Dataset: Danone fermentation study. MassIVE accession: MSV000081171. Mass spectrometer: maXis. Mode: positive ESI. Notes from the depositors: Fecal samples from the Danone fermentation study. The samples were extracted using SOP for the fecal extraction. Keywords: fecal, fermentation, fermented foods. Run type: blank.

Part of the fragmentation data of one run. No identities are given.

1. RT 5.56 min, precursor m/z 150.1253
```text
105.023 : 2
117.052 : 1
122.016 : 2
133.089 : 1
134.096 : 2
135.104 : 20
136.105 : 1
150.127 : 100
```

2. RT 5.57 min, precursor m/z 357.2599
```text
105.033 : 16
163.076 : 14
192.044 : 9
202.105 : 7
225.045 : 9
266.218 : 6
285.248 : 7
291.913 : 7
355.268 : 7
357.259 : 100
```

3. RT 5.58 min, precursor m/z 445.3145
```text
149.054 : 8
186.909 : 8
233.080 : 7
306.901 : 7
347.207 : 8
359.870 : 10
365.150 : 8
403.085 : 10
443.072 : 9
445.313 : 100
```

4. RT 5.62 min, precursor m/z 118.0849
```text
74.938 : 5
94.941 : 6
112.955 : 8
118.086 : 100
```

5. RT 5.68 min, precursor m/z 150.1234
```text
90.978 : 1
93.070 : 1
105.032 : 2
134.097 : 1
135.103 : 14
136.109 : 2
146.030 : 1
150.127 : 100
```

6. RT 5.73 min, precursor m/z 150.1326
```text
105.034 : 47
106.035 : 9
122.098 : 8
134.097 : 32
135.075 : 6
135.103 : 100
136.105 : 10
```

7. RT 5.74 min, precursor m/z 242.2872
```text
81.072 : 4
85.101 : 11
97.065 : 3
161.130 : 4
174.099 : 6
203.135 : 3
212.982 : 3
223.130 : 3
242.285 : 100
```

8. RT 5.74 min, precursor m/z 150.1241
```text
105.032 : 3
111.138 : 1
122.094 : 2
134.095 : 1
135.104 : 10
136.081 : 1
150.127 : 100
```

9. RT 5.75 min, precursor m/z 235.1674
```text
106.887 : 8
154.943 : 5
179.083 : 5
179.108 : 11
211.033 : 5
211.941 : 5
215.018 : 4
235.169 : 100
```

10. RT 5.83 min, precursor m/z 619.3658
```text
233.081 : 9
289.075 : 6
303.055 : 7
393.979 : 7
414.863 : 7
477.976 : 10
572.505 : 11
573.360 : 12
611.018 : 6
619.366 : 100
```

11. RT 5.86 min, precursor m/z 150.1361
```text
105.032 : 21
120.085 : 8
121.065 : 9
132.082 : 6
134.091 : 7
135.104 : 100
136.105 : 9
```

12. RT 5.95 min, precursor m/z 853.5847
```text
398.843 : 10
476.922 : 11
655.965 : 11
675.980 : 10
730.702 : 14
808.012 : 58
809.012 : 12
850.048 : 28
851.060 : 11
853.580 : 100
```

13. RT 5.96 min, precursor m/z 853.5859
```text
140.069 : 6
234.907 : 5
337.105 : 5
446.771 : 6
605.721 : 6
621.153 : 5
807.993 : 52
808.992 : 9
850.064 : 9
853.588 : 100
```

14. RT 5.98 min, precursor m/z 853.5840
```text
167.936 : 5
264.932 : 6
337.101 : 8
543.958 : 6
618.914 : 6
807.997 : 34
808.998 : 7
850.049 : 15
851.187 : 8
853.588 : 100
```

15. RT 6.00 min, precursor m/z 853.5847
```text
226.948 : 6
583.970 : 4
675.966 : 5
694.022 : 7
768.979 : 5
807.986 : 31
809.001 : 8
850.038 : 15
851.051 : 11
853.587 : 100
```

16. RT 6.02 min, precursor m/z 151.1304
```text
120.081 : 4
121.051 : 6
134.097 : 19
135.102 : 77
136.105 : 17
151.132 : 100
```

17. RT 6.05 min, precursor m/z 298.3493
```text
83.021 : 6
110.061 : 5
120.990 : 6
158.188 : 15
182.097 : 7
186.221 : 10
239.202 : 5
247.119 : 6
296.194 : 5
298.348 : 100
```

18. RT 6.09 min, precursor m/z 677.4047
```text
324.961 : 3
337.104 : 47
338.105 : 11
365.136 : 100
366.135 : 12
367.146 : 5
499.051 : 3
631.402 : 4
632.333 : 3
677.407 : 41
```

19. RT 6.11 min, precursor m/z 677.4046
```text
142.949 : 14
337.105 : 76
338.115 : 11
365.083 : 14
365.136 : 100
366.139 : 30
394.868 : 8
532.341 : 8
631.404 : 19
677.410 : 95
```

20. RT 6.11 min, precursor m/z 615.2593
```text
164.928 : 5
186.912 : 5
280.124 : 7
301.139 : 10
322.815 : 5
337.103 : 100
337.152 : 5
338.110 : 20
428.994 : 6
546.911 : 5
```

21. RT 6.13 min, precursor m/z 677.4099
```text
336.783 : 6
337.102 : 63
338.115 : 17
365.134 : 100
366.137 : 34
402.824 : 7
533.155 : 6
608.979 : 6
631.404 : 10
677.409 : 65
```

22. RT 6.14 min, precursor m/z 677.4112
```text
184.071 : 6
337.105 : 73
365.137 : 100
366.131 : 18
367.158 : 6
522.801 : 5
539.417 : 6
606.125 : 6
633.399 : 5
677.418 : 32
```

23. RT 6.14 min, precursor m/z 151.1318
```text
105.018 : 4
134.096 : 18
135.103 : 72
136.110 : 13
151.129 : 100
```

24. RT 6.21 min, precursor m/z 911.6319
```text
147.080 : 8
295.998 : 10
432.854 : 9
536.931 : 8
564.342 : 13
597.014 : 9
696.436 : 12
705.411 : 10
791.679 : 8
911.623 : 100
```

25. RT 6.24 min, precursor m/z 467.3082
```text
120.965 : 9
163.008 : 9
186.909 : 11
188.102 : 12
194.108 : 9
262.894 : 8
262.928 : 9
337.096 : 10
392.866 : 11
467.307 : 100
```

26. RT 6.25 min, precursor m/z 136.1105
```text
76.925 : 7
134.092 : 7
136.112 : 100
```

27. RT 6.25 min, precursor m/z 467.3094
```text
117.092 : 12
124.087 : 7
173.075 : 9
186.124 : 8
306.911 : 7
332.958 : 11
405.195 : 8
426.118 : 8
426.268 : 9
467.310 : 100
```

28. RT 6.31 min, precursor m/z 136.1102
```text
75.950 : 6
121.087 : 12
136.111 : 100
```

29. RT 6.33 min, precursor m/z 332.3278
```text
91.054 : 29
132.988 : 10
147.005 : 9
149.060 : 100
150.071 : 12
151.166 : 9
208.127 : 17
240.266 : 28
241.271 : 9
309.916 : 12
```

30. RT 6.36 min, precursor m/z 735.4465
```text
81.071 : 6
339.122 : 6
365.140 : 7
474.820 : 4
617.935 : 4
624.820 : 4
631.398 : 8
689.450 : 7
732.554 : 5
735.451 : 100
```

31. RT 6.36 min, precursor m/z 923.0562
```text
245.939 : 17
247.933 : 40
321.930 : 30
453.947 : 25
565.966 : 42
657.966 : 15
677.977 : 91
678.968 : 21
789.993 : 100
791.008 : 15
```

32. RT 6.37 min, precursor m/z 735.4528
```text
145.091 : 7
198.083 : 4
226.116 : 4
243.933 : 4
379.055 : 4
400.808 : 4
689.444 : 11
690.449 : 8
696.754 : 4
735.454 : 100
```

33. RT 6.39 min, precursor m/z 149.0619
```text
105.030 : 14
120.081 : 5
135.103 : 64
149.059 : 100
```

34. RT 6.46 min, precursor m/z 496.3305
```text
96.924 : 7
112.087 : 7
266.884 : 7
271.144 : 7
315.290 : 8
357.832 : 8
361.113 : 9
487.818 : 8
494.236 : 6
496.328 : 100
```

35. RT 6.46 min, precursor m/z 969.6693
```text
244.850 : 9
285.030 : 9
379.062 : 10
425.225 : 9
531.694 : 8
545.277 : 8
572.327 : 14
695.843 : 8
871.861 : 10
969.671 : 100
```

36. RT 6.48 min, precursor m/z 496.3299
```text
90.975 : 4
191.060 : 3
219.094 : 4
226.952 : 21
289.902 : 3
387.395 : 4
452.809 : 3
453.489 : 3
485.350 : 3
496.330 : 100
```

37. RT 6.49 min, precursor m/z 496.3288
```text
186.131 : 4
216.933 : 6
226.951 : 14
244.143 : 6
254.907 : 6
395.229 : 5
412.509 : 6
437.242 : 6
466.957 : 5
496.327 : 100
```

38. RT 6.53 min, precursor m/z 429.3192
```text
128.955 : 36
226.948 : 100
243.941 : 36
253.963 : 28
301.036 : 28
309.278 : 37
314.833 : 25
359.005 : 32
385.251 : 32
427.284 : 33
```

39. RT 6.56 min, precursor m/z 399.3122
```text
164.931 : 12
199.060 : 7
220.931 : 5
260.915 : 4
268.940 : 5
306.865 : 5
311.241 : 6
337.075 : 5
397.280 : 5
399.309 : 100
```

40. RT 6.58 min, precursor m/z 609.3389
```text
82.952 : 8
159.079 : 5
256.963 : 5
288.941 : 5
318.855 : 5
318.884 : 5
337.098 : 7
339.124 : 6
486.800 : 6
609.340 : 100
```

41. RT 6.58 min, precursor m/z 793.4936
```text
226.957 : 7
365.823 : 7
369.956 : 8
638.876 : 7
647.414 : 7
654.912 : 7
730.912 : 8
747.476 : 11
748.475 : 9
793.492 : 100
```

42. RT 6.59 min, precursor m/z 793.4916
```text
216.911 : 4
226.949 : 4
250.966 : 5
301.158 : 4
328.844 : 4
422.760 : 4
747.382 : 4
747.486 : 8
748.494 : 10
793.490 : 100
```

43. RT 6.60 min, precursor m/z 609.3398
```text
200.952 : 11
226.950 : 10
336.926 : 10
337.128 : 10
451.735 : 9
474.953 : 8
492.829 : 9
564.884 : 8
605.335 : 10
609.343 : 100
```

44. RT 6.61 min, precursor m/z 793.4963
```text
319.200 : 4
338.885 : 4
399.304 : 4
469.856 : 4
492.735 : 6
532.226 : 4
747.480 : 5
748.492 : 6
789.502 : 4
793.492 : 100
```

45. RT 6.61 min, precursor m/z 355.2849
```text
83.082 : 8
90.975 : 7
135.085 : 10
147.083 : 7
182.790 : 7
224.017 : 7
255.047 : 6
331.303 : 13
353.296 : 7
355.281 : 100
```

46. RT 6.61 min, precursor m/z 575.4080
```text
142.953 : 9
261.003 : 8
322.884 : 7
337.100 : 20
337.127 : 10
365.136 : 14
526.840 : 9
551.303 : 6
573.362 : 10
575.410 : 100
```

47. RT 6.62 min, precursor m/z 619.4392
```text
216.923 : 14
248.887 : 7
337.104 : 25
338.113 : 12
388.812 : 8
395.899 : 8
466.819 : 8
497.285 : 7
527.349 : 8
619.434 : 100
```

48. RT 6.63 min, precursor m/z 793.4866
```text
80.951 : 57
86.096 : 66
289.790 : 59
471.187 : 62
507.352 : 55
747.476 : 91
748.486 : 64
749.497 : 100
776.780 : 54
791.618 : 59
```

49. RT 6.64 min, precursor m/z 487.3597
```text
117.091 : 9
122.101 : 8
216.923 : 10
312.809 : 6
312.848 : 6
337.100 : 9
356.858 : 6
453.289 : 11
482.998 : 8
487.356 : 100
```

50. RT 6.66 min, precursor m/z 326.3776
```text
139.146 : 6
148.942 : 7
174.957 : 7
186.231 : 12
256.906 : 6
282.921 : 6
295.822 : 11
309.072 : 7
310.313 : 6
326.375 : 100
```

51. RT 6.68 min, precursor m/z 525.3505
```text
117.091 : 9
120.992 : 11
142.025 : 10
175.134 : 7
176.135 : 8
200.952 : 9
440.742 : 7
487.756 : 8
522.453 : 11
525.356 : 100
```

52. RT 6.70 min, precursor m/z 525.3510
```text
118.092 : 8
133.079 : 9
183.215 : 7
198.930 : 10
233.169 : 9
234.931 : 7
337.109 : 9
369.883 : 11
392.918 : 7
525.350 : 100
```

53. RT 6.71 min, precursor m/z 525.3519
```text
99.047 : 4
117.090 : 4
164.932 : 5
173.038 : 3
274.929 : 3
313.199 : 3
315.165 : 4
327.937 : 4
521.913 : 3
525.350 : 100
```

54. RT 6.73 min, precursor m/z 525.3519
```text
117.092 : 4
127.076 : 4
135.118 : 4
186.122 : 4
251.049 : 4
331.224 : 4
422.830 : 3
495.833 : 4
519.538 : 3
525.350 : 100
```

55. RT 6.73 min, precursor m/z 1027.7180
```text
186.920 : 7
216.924 : 11
301.203 : 9
438.220 : 5
519.142 : 6
528.750 : 6
621.125 : 5
851.722 : 8
1024.045 : 6
1027.703 : 100
```

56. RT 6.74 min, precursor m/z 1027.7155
```text
159.115 : 8
246.982 : 10
337.105 : 10
418.810 : 9
422.834 : 8
556.692 : 8
634.709 : 9
804.724 : 10
865.470 : 11
1027.703 : 100
```

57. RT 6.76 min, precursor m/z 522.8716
```text
216.915 : 63
227.161 : 56
227.965 : 47
315.898 : 74
337.108 : 100
345.242 : 47
369.081 : 81
388.938 : 53
507.505 : 49
508.008 : 51
```

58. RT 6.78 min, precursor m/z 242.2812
```text
85.103 : 9
121.099 : 6
127.073 : 6
141.126 : 9
163.116 : 10
165.092 : 5
177.125 : 10
183.172 : 6
201.193 : 6
242.284 : 100
```

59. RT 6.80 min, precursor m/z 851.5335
```text
353.201 : 7
563.973 : 8
589.497 : 7
805.532 : 15
806.547 : 14
808.008 : 50
808.985 : 7
809.977 : 7
834.657 : 7
851.538 : 100
```

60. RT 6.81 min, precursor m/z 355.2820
```text
77.006 : 4
133.101 : 4
207.211 : 4
277.290 : 4
285.096 : 7
331.311 : 6
332.289 : 7
332.315 : 6
338.346 : 5
355.284 : 100
```

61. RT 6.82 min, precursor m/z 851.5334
```text
226.952 : 6
411.930 : 4
480.024 : 7
759.519 : 6
781.770 : 4
805.531 : 8
806.506 : 5
807.994 : 42
809.013 : 10
851.534 : 100
```

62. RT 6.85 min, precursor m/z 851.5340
```text
154.041 : 5
158.963 : 6
226.949 : 6
675.986 : 5
805.547 : 6
806.538 : 9
807.994 : 21
809.016 : 6
847.590 : 9
851.532 : 100
```

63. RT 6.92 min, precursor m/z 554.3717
```text
81.032 : 6
142.947 : 4
158.965 : 5
212.975 : 7
215.140 : 19
222.886 : 5
337.105 : 5
420.882 : 6
552.379 : 5
554.373 : 100
```

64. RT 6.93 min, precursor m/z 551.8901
```text
117.090 : 100
176.139 : 53
254.881 : 53
288.920 : 60
309.276 : 64
337.112 : 93
355.284 : 47
407.310 : 48
435.200 : 48
527.013 : 79
```

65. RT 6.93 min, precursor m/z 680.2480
```text
142.940 : 8
337.104 : 75
338.105 : 37
365.097 : 8
365.135 : 100
366.107 : 9
366.141 : 23
367.101 : 9
677.404 : 19
678.421 : 14
```

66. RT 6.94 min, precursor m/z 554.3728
```text
189.010 : 3
215.143 : 7
216.919 : 4
226.953 : 3
244.143 : 4
398.240 : 3
485.362 : 3
529.973 : 4
543.392 : 3
554.373 : 100
```

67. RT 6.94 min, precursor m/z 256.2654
```text
77.002 : 5
88.034 : 7
88.073 : 3
154.944 : 3
155.977 : 4
186.185 : 12
200.198 : 4
215.082 : 4
240.267 : 5
256.265 : 100
```

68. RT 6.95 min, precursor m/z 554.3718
```text
85.096 : 5
90.979 : 5
101.096 : 4
175.125 : 4
298.347 : 4
337.106 : 9
350.997 : 5
524.913 : 4
552.553 : 5
554.373 : 100
```

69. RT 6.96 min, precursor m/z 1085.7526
```text
140.069 : 8
244.865 : 10
268.957 : 8
342.887 : 8
540.820 : 8
666.814 : 8
719.857 : 9
747.800 : 9
1037.959 : 9
1085.754 : 100
```

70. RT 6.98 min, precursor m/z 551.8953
```text
197.116 : 74
233.173 : 97
250.029 : 74
288.933 : 82
302.202 : 100
303.992 : 84
311.931 : 82
389.250 : 89
433.860 : 97
507.075 : 79
```

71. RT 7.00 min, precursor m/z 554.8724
```text
118.095 : 16
164.929 : 8
215.109 : 9
340.845 : 8
393.303 : 9
425.215 : 9
479.339 : 9
506.784 : 11
552.638 : 12
554.872 : 100
```

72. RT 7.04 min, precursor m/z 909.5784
```text
226.947 : 7
337.095 : 5
743.687 : 4
789.720 : 4
843.354 : 4
863.575 : 8
864.557 : 5
905.631 : 8
906.613 : 7
909.576 : 100
```

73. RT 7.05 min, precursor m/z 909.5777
```text
158.963 : 4
177.047 : 5
200.950 : 4
313.195 : 5
805.533 : 5
843.763 : 6
863.567 : 9
864.571 : 7
906.635 : 6
909.578 : 100
```

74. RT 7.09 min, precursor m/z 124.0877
```text
123.092 : 16
123.700 : 8
123.964 : 13
124.087 : 100
```

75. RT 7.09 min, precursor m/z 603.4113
```text
158.951 : 9
216.927 : 12
310.885 : 11
314.679 : 7
459.220 : 8
488.866 : 10
533.944 : 10
538.983 : 10
568.169 : 9
603.404 : 100
```

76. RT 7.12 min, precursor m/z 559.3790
```text
99.079 : 13
117.091 : 7
158.963 : 8
204.926 : 10
344.986 : 8
348.043 : 12
396.828 : 9
466.839 : 10
557.079 : 11
559.383 : 100
```

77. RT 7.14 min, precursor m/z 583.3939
```text
99.081 : 6
117.095 : 6
164.930 : 7
182.967 : 7
311.134 : 6
573.401 : 7
580.537 : 8
581.281 : 6
581.323 : 6
583.392 : 100
```

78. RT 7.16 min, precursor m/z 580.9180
```text
117.092 : 100
177.114 : 56
186.915 : 62
230.024 : 56
288.922 : 52
292.219 : 58
302.200 : 56
315.171 : 58
337.107 : 52
572.912 : 58
```

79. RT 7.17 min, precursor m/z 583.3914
```text
117.089 : 4
140.063 : 3
175.133 : 4
175.962 : 3
270.977 : 3
302.216 : 4
366.144 : 3
519.123 : 4
581.841 : 3
583.393 : 100
```

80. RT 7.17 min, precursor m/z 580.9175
```text
89.061 : 37
117.089 : 100
198.120 : 32
233.176 : 30
244.165 : 57
265.135 : 29
283.294 : 33
374.020 : 32
393.016 : 36
519.259 : 45
```

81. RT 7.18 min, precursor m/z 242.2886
```text
86.108 : 30
90.979 : 36
142.952 : 100
158.961 : 34
```

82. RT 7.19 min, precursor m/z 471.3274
```text
115.076 : 6
200.951 : 9
216.024 : 7
312.304 : 7
326.874 : 13
337.070 : 7
378.917 : 7
469.259 : 7
469.320 : 10
471.330 : 100
```

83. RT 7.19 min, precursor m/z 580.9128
```text
117.094 : 71
128.948 : 51
158.956 : 55
244.880 : 100
273.187 : 57
337.109 : 84
364.866 : 63
521.021 : 59
531.283 : 63
572.396 : 96
```

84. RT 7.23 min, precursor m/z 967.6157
```text
206.942 : 4
241.113 : 4
414.836 : 4
426.914 : 4
460.248 : 4
921.610 : 12
922.616 : 7
943.613 : 4
963.643 : 5
967.621 : 100
```

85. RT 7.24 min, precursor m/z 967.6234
```text
90.977 : 7
193.087 : 3
203.101 : 3
226.947 : 6
556.900 : 3
875.624 : 3
921.632 : 9
922.622 : 6
963.677 : 10
967.617 : 100
```

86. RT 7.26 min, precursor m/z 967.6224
```text
87.042 : 3
241.102 : 4
337.097 : 4
449.068 : 3
891.068 : 3
921.593 : 3
922.619 : 4
963.649 : 5
963.693 : 5
967.619 : 100
```

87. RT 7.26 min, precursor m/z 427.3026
```text
186.913 : 10
216.161 : 11
244.911 : 10
246.881 : 12
305.117 : 12
375.939 : 9
411.362 : 8
425.206 : 13
425.286 : 54
427.301 : 100
```

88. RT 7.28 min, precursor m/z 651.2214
```text
226.950 : 4
312.869 : 4
337.055 : 11
337.102 : 100
338.075 : 4
338.110 : 29
362.945 : 4
441.293 : 4
509.459 : 4
648.432 : 8
```

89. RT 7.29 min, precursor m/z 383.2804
```text
135.010 : 11
242.914 : 7
260.907 : 6
284.891 : 7
317.204 : 6
381.143 : 7
383.277 : 100
```

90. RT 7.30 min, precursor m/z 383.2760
```text
95.017 : 5
145.040 : 5
145.097 : 8
282.284 : 8
296.861 : 5
339.873 : 6
359.351 : 5
380.903 : 6
381.153 : 6
383.275 : 100
```

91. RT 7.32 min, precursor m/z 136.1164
```text
121.086 : 93
134.067 : 100
134.086 : 55
```

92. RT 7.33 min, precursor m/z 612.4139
```text
95.089 : 11
195.152 : 11
226.951 : 10
283.268 : 12
291.110 : 9
340.959 : 10
478.875 : 10
605.548 : 11
609.334 : 17
612.415 : 100
```

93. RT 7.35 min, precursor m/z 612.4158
```text
117.094 : 7
157.109 : 5
200.949 : 6
215.150 : 6
337.094 : 12
562.864 : 5
609.944 : 7
610.339 : 7
610.436 : 10
612.413 : 100
```

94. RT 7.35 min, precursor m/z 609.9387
```text
117.090 : 100
158.958 : 66
175.136 : 62
200.951 : 97
213.126 : 71
215.143 : 59
226.939 : 52
337.104 : 84
346.840 : 52
439.958 : 55
```

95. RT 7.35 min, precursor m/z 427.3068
```text
101.094 : 7
226.955 : 11
244.868 : 5
254.898 : 4
317.256 : 5
318.198 : 5
348.890 : 9
365.140 : 3
379.916 : 5
427.305 : 100
```

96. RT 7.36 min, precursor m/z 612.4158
```text
157.096 : 4
175.131 : 5
200.948 : 4
226.947 : 4
273.187 : 5
288.857 : 4
294.942 : 4
337.102 : 5
338.102 : 4
612.416 : 100
```

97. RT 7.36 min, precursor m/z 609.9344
```text
117.094 : 82
133.987 : 67
186.120 : 85
200.952 : 100
273.185 : 69
336.929 : 82
383.251 : 72
404.927 : 77
528.918 : 69
604.844 : 72
```

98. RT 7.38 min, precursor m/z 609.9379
```text
81.035 : 37
90.980 : 43
157.108 : 57
175.132 : 100
244.168 : 37
302.205 : 42
336.844 : 43
487.370 : 46
552.599 : 39
601.926 : 57
```

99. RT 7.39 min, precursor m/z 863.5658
```text
85.954 : 7
158.964 : 10
281.191 : 11
316.924 : 7
337.060 : 10
587.940 : 9
670.096 : 9
750.344 : 9
751.268 : 8
863.571 : 100
```

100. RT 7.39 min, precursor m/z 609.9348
```text
186.125 : 100
200.951 : 73
272.994 : 33
300.287 : 36
336.925 : 49
337.107 : 47
408.928 : 53
545.384 : 38
601.919 : 53
602.435 : 36
```

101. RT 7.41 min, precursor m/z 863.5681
```text
99.955 : 11
200.945 : 13
265.024 : 9
288.117 : 8
629.109 : 10
726.760 : 10
799.988 : 8
817.573 : 16
818.569 : 10
863.568 : 100
```

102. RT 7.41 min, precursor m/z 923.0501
```text
245.934 : 20
247.934 : 35
248.920 : 18
250.912 : 18
321.929 : 21
433.948 : 18
565.962 : 45
677.977 : 87
789.993 : 100
790.997 : 30
```

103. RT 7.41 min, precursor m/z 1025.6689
```text
175.118 : 10
203.120 : 10
204.974 : 11
352.148 : 9
753.471 : 9
778.996 : 10
979.661 : 23
980.669 : 19
1021.719 : 19
1025.658 : 100
```

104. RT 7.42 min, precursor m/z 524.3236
```text
87.043 : 9
164.931 : 7
261.164 : 7
322.882 : 8
411.313 : 7
501.335 : 11
521.818 : 7
522.574 : 7
522.603 : 12
524.325 : 100
```

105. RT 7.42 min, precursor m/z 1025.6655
```text
87.047 : 6
89.062 : 6
140.046 : 5
302.974 : 5
454.852 : 8
545.843 : 5
643.449 : 6
979.683 : 7
980.672 : 9
1025.664 : 100
```

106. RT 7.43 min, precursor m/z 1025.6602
```text
87.042 : 8
226.954 : 11
294.939 : 4
362.881 : 4
697.866 : 4
979.646 : 9
980.662 : 7
1021.692 : 6
1022.738 : 4
1025.662 : 100
```

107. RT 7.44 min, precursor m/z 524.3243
```text
87.043 : 5
90.977 : 7
200.202 : 7
252.895 : 5
323.122 : 9
338.113 : 12
428.810 : 6
501.312 : 8
521.864 : 7
524.325 : 100
```

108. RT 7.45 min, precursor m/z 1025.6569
```text
87.041 : 3
226.115 : 4
226.954 : 6
337.108 : 4
877.921 : 3
921.619 : 3
979.673 : 7
980.656 : 3
1021.702 : 4
1025.664 : 100
```

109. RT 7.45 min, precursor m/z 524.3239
```text
81.032 : 14
87.024 : 6
135.003 : 6
164.932 : 8
270.321 : 5
316.913 : 7
319.226 : 6
322.908 : 6
522.597 : 9
524.328 : 100
```

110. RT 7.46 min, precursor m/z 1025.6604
```text
226.949 : 9
337.104 : 5
526.802 : 5
751.559 : 5
979.694 : 8
980.629 : 7
981.644 : 5
1021.703 : 8
1021.772 : 5
1025.655 : 100
```

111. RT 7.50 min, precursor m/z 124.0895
```text
84.040 : 100
84.054 : 83
116.973 : 70
```

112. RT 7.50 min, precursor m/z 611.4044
```text
107.049 : 9
197.079 : 9
200.951 : 18
279.230 : 10
302.223 : 17
336.929 : 22
389.238 : 10
467.779 : 12
609.322 : 19
611.404 : 100
```

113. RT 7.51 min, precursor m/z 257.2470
```text
89.060 : 8
97.102 : 29
101.059 : 11
123.834 : 6
164.935 : 8
201.192 : 5
205.183 : 7
215.822 : 5
238.144 : 9
257.245 : 100
```

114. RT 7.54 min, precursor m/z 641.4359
```text
132.977 : 5
215.142 : 5
226.956 : 14
261.179 : 8
296.995 : 6
437.171 : 6
638.399 : 6
638.537 : 6
639.457 : 6
641.436 : 100
```

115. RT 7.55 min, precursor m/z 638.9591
```text
117.092 : 100
186.910 : 72
232.956 : 85
350.960 : 66
365.122 : 72
369.198 : 83
389.234 : 60
437.188 : 68
527.867 : 57
630.449 : 81
```

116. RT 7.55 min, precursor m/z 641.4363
```text
117.092 : 3
186.126 : 4
204.921 : 2
226.957 : 2
302.209 : 2
311.375 : 3
513.903 : 3
638.966 : 4
639.457 : 4
641.437 : 100
```

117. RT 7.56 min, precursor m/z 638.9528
```text
117.089 : 90
175.134 : 85
195.799 : 54
215.144 : 63
244.165 : 64
302.700 : 83
322.887 : 100
332.224 : 53
400.268 : 56
630.439 : 53
```

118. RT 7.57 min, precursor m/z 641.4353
```text
117.091 : 6
175.134 : 2
186.126 : 6
226.947 : 3
545.359 : 2
630.961 : 2
638.959 : 2
639.251 : 2
639.463 : 4
641.437 : 100
```
